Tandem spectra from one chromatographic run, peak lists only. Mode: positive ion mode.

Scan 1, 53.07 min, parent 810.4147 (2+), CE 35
W (up to 5%)	788.513; 727.661
M (5 to 25%)	1221.528; 1165.569; 1065.431; 994.380; 801.641; 793.131; 787.827; 722.553; 680.442; 666.007
S (over 25%)	1164.469; 736.474; 679.800

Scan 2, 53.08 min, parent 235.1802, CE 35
M (5 to 25%)	87.010
S (over 25%)	86.016

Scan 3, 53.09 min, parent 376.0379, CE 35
M (5 to 25%)	308.956
S (over 25%)	307.889

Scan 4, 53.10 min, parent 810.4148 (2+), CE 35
W (up to 5%)	994.388; 788.453
M (5 to 25%)	1221.494; 1165.450; 1164.462; 1065.418; 801.706; 793.547; 787.826; 722.543; 680.412; 666.003
S (over 25%)	736.449; 679.793

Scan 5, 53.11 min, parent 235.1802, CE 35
M (5 to 25%)	87.096
S (over 25%)	86.035

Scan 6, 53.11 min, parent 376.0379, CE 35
M (5 to 25%)	308.980
S (over 25%)	307.930

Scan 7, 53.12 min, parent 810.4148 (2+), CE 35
M (5 to 25%)	1221.489; 1165.486; 1164.406; 1065.366; 994.416; 801.614; 793.481; 788.018; 727.748; 722.501; 666.020
S (over 25%)	736.456; 679.957

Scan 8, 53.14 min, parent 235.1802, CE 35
M (5 to 25%)	87.132
S (over 25%)	86.007

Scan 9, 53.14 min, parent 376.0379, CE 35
M (5 to 25%)	309.042
S (over 25%)	307.935

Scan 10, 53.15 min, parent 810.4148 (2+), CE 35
W (up to 5%)	1222.513; 788.445
M (5 to 25%)	1221.553; 1165.557; 1065.454; 994.367; 801.708; 793.227; 787.787; 735.869; 727.855; 722.551; 680.421; 666.039
S (over 25%)	1164.563; 736.497; 679.792

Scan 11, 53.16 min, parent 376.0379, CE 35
M (5 to 25%)	308.921
S (over 25%)	307.931

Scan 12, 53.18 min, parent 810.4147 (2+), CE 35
W (up to 5%)	788.556
M (5 to 25%)	1221.525; 1165.465; 1164.453; 1065.402; 994.301; 801.757; 793.223; 787.917; 722.623; 680.415; 665.955
S (over 25%)	736.499; 679.775

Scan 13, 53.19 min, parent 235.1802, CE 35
M (5 to 25%)	87.078
S (over 25%)	86.018

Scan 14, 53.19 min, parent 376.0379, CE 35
M (5 to 25%)	308.939
S (over 25%)	307.936

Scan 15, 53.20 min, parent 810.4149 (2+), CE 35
W (up to 5%)	788.414; 735.839
M (5 to 25%)	1221.526; 1165.450; 1164.442; 1065.349; 994.340; 801.679; 793.586; 787.784; 727.674; 722.526; 665.902
S (over 25%)	736.468; 679.974

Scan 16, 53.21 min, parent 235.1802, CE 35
M (5 to 25%)	87.023
S (over 25%)	86.059

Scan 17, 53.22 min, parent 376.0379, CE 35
M (5 to 25%)	308.943
S (over 25%)	307.971

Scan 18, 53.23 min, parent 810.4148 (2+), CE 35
W (up to 5%)	994.379
M (5 to 25%)	1221.454; 1165.508; 1065.439; 801.702; 793.096; 787.993; 727.714; 722.554; 665.916
S (over 25%)	1164.440; 736.452; 679.917

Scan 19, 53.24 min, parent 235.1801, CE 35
M (5 to 25%)	87.095
S (over 25%)	86.000

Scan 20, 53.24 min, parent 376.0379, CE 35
M (5 to 25%)	308.987
S (over 25%)	307.902

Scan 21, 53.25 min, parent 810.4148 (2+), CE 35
W (up to 5%)	727.660
M (5 to 25%)	1221.442; 1165.573; 1065.375; 994.411; 801.734; 793.521; 787.970; 722.526; 665.983
S (over 25%)	1164.430; 736.467; 679.941

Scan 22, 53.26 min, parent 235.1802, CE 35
M (5 to 25%)	87.079
S (over 25%)	86.022

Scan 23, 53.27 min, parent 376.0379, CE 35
M (5 to 25%)	308.902
S (over 25%)	307.948

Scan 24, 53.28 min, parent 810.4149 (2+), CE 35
W (up to 5%)	802.101; 792.821; 727.569
M (5 to 25%)	1221.598; 1165.589; 1164.470; 1065.437; 994.297; 793.522; 788.440; 787.810; 722.539; 666.034
S (over 25%)	736.489; 679.951

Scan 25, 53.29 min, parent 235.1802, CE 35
M (5 to 25%)	87.007
S (over 25%)	86.024

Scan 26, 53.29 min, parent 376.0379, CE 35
M (5 to 25%)	308.954
S (over 25%)	307.980

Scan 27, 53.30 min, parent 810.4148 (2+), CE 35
M (5 to 25%)	1221.459; 1165.645; 1065.439; 994.450; 801.667; 793.505; 787.978; 727.721; 722.486; 666.004
S (over 25%)	1164.567; 736.450; 679.953

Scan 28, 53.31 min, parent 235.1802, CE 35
W (up to 5%)	87.019
S (over 25%)	86.002

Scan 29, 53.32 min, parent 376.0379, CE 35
S (over 25%)	307.935

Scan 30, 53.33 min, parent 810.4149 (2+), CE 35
W (up to 5%)	994.324
M (5 to 25%)	1221.505; 1165.580; 1164.515; 1065.473; 801.691; 793.505; 792.872; 788.007; 722.358; 666.023
S (over 25%)	736.444; 679.938

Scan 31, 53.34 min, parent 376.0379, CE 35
M (5 to 25%)	308.909
S (over 25%)	307.941

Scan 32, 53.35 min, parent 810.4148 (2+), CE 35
W (up to 5%)	1222.672
M (5 to 25%)	1221.490; 1165.478; 1065.341; 994.385; 801.621; 793.080; 788.397; 787.789; 727.561; 722.455; 666.507; 665.841
S (over 25%)	1164.445; 736.907; 736.298; 679.985

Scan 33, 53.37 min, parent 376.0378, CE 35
W (up to 5%)	308.948
S (over 25%)	307.951

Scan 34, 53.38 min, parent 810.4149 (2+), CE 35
W (up to 5%)	994.376; 727.740
M (5 to 25%)	1221.518; 1165.623; 1065.405; 801.649; 793.555; 787.984; 722.530; 666.002
S (over 25%)	1164.443; 736.490; 679.955

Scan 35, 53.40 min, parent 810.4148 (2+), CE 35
W (up to 5%)	1222.520; 994.370; 792.917
M (5 to 25%)	1221.543; 1165.496; 1164.469; 1065.406; 801.688; 793.630; 788.030; 727.799; 722.404; 665.835
S (over 25%)	736.432; 679.927

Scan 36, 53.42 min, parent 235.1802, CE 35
M (5 to 25%)	87.017
S (over 25%)	86.005

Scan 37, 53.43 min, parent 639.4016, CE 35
M (5 to 25%)	547.354; 533.362; 489.376; 475.338
S (over 25%)	581.375

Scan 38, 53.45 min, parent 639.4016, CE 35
W (up to 5%)	441.341
M (5 to 25%)	547.323; 533.424; 489.330; 475.293
S (over 25%)	581.388

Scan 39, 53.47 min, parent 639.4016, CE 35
M (5 to 25%)	548.399; 547.336; 533.389; 489.347; 475.322; 441.336
S (over 25%)	582.386; 581.392

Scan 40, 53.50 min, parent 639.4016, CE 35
M (5 to 25%)	548.386; 547.364; 533.297; 489.317; 475.351; 441.330
S (over 25%)	582.371; 581.402

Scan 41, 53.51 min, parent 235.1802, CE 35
M (5 to 25%)	87.075
S (over 25%)	86.026

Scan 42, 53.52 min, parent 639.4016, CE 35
M (5 to 25%)	548.440; 547.353; 533.353; 489.366; 475.274; 441.307
S (over 25%)	582.380; 581.327

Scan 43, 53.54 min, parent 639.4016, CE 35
W (up to 5%)	441.352
M (5 to 25%)	548.370; 547.326; 533.343; 489.340; 475.305
S (over 25%)	582.375; 581.343

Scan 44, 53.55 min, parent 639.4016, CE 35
W (up to 5%)	442.292
M (5 to 25%)	548.388; 547.369; 534.335; 533.380; 490.403; 489.407; 476.381; 475.298
S (over 25%)	582.331; 581.413

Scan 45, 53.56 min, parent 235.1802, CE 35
W (up to 5%)	87.109
S (over 25%)	86.053

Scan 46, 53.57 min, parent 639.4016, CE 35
M (5 to 25%)	548.428; 547.395; 533.366; 489.369; 475.361; 441.312
S (over 25%)	582.377; 581.376

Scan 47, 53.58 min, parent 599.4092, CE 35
M (5 to 25%)	507.287; 413.313; 387.360; 377.173; 375.296; 365.247; 313.230; 287.283; 275.190; 251.237; 247.164; 223.265; 203.160; 195.201; 181.102
S (over 25%)	581.382; 543.247; 431.336; 419.276; 391.327; 299.301; 221.170

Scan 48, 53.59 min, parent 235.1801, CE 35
M (5 to 25%)	86.997
S (over 25%)	85.993

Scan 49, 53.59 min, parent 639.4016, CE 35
W (up to 5%)	383.271
M (5 to 25%)	548.458; 547.360; 533.327; 489.356; 475.321; 441.264
S (over 25%)	582.358; 581.375

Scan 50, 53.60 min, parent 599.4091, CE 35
M (5 to 25%)	563.397; 541.441; 413.237; 387.214; 375.241; 365.351; 313.356; 299.201; 275.277; 247.168; 223.148; 209.159; 207.202; 203.207; 181.049
S (over 25%)	581.329; 543.301; 507.293; 431.330; 419.375; 391.244; 221.271

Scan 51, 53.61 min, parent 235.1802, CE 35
M (5 to 25%)	87.030
S (over 25%)	86.038

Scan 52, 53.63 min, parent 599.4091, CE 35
M (5 to 25%)	507.233; 413.261; 377.332; 375.193; 365.341; 313.272; 287.120; 275.289; 251.275; 247.294; 223.205; 209.247; 195.070; 181.146
S (over 25%)	581.408; 543.222; 431.219; 419.359; 391.331; 387.355; 299.174; 221.138

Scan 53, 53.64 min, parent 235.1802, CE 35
M (5 to 25%)	87.040
S (over 25%)	86.039

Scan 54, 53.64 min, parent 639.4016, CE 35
W (up to 5%)	441.345
M (5 to 25%)	548.401; 547.395; 533.391; 489.332; 475.296
S (over 25%)	582.325; 581.390

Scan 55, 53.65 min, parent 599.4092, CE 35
M (5 to 25%)	563.400; 507.375; 413.437; 377.354; 375.169; 365.099; 275.223; 251.176; 247.204; 235.128; 223.149; 209.175; 195.137; 181.123
S (over 25%)	581.374; 543.349; 431.357; 419.385; 391.225; 387.250; 299.240; 221.262

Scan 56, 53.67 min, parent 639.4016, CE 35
W (up to 5%)	441.364
M (5 to 25%)	548.448; 547.420; 533.360; 489.307; 475.274
S (over 25%)	582.372; 581.326

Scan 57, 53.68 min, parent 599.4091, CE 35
M (5 to 25%)	563.443; 541.330; 507.265; 431.324; 413.328; 377.266; 375.297; 365.369; 313.329; 287.169; 251.183; 209.142; 207.200; 197.060; 195.142; 181.190
S (over 25%)	581.410; 543.489; 419.305; 391.357; 299.260; 221.202

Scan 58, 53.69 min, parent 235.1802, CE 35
M (5 to 25%)	87.051
S (over 25%)	86.044

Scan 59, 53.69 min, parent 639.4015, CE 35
W (up to 5%)	383.278
M (5 to 25%)	548.486; 547.410; 533.352; 489.361; 475.361; 441.325
S (over 25%)	582.386; 581.411

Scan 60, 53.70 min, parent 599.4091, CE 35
M (5 to 25%)	541.372; 413.332; 377.264; 375.333; 365.389; 313.261; 287.234; 261.005; 251.163; 247.172; 223.212; 209.116; 207.212
S (over 25%)	581.357; 543.229; 507.348; 431.323; 419.322; 391.268; 387.323; 299.193; 221.135

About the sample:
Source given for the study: Cucurbita maxima
Instrument: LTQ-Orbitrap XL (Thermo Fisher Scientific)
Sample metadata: tissue: fruit; organism: Cucurbita maxima; treatment: raw
Title: LC-MS analysis of boiled squash
Repository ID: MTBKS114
